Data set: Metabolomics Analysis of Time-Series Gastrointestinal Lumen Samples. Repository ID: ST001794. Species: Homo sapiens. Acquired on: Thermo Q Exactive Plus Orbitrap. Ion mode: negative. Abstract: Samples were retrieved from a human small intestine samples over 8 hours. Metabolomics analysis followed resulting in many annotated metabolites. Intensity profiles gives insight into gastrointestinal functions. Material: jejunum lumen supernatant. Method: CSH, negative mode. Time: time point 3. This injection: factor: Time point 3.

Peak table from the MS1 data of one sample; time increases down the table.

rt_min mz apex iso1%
1.76 226.0895 1.0e5 -
1.76 133.0126 9.4e4 -
1.76 463.3265 8.6e4 -
1.77 554.3440 7.4e5 36
1.77 116.9268 1.7e5 -
1.77 494.3228 1.5e5 -
1.77 650.3628 1.3e5 -
1.77 283.2630 1.2e5 -
1.77 447.2172 4.2e5 -
1.77 215.0084 1.3e5 -
1.78 361.2582 5.4e5 -
1.78 212.0956 2.2e5 -
1.79 488.2814 7.4e5 -
1.79 404.2134 6.4e5 -
1.79 368.2451 3.6e5 -
1.79 363.1871 3.4e5 -
1.80 711.4549 4.8e5 -
1.80 812.5786 3.9e5 -
1.80 301.7818 6.6e5 -
1.80 304.6913 5.8e5 -
1.80 479.1923 4.0e5 -
1.81 369.2395 8.5e5 17
1.81 387.2135 5.3e5 -
1.81 259.2421 4.6e5 -
1.81 489.2846 3.5e5 -
1.81 151.8679 1.7e5 -
1.82 467.2366 4.5e5 -
1.82 481.1879 4.0e5 -
1.82 445.2207 1.4e5 -
1.82 325.2132 4.8e5 -
1.84 462.2971 3.0e5 -
1.84 163.1112 2.2e5 -
1.84 461.2199 2.1e5 -
1.84 142.0393 1.1e5 -
1.84 212.9259 2.8e5 -
1.85 124.9666 1.9e5 -
1.85 358.1498 1.5e5 -
1.85 213.1356 1.4e5 -
1.86 173.9559 3.2e5 -
1.86 234.9196 2.4e5 -
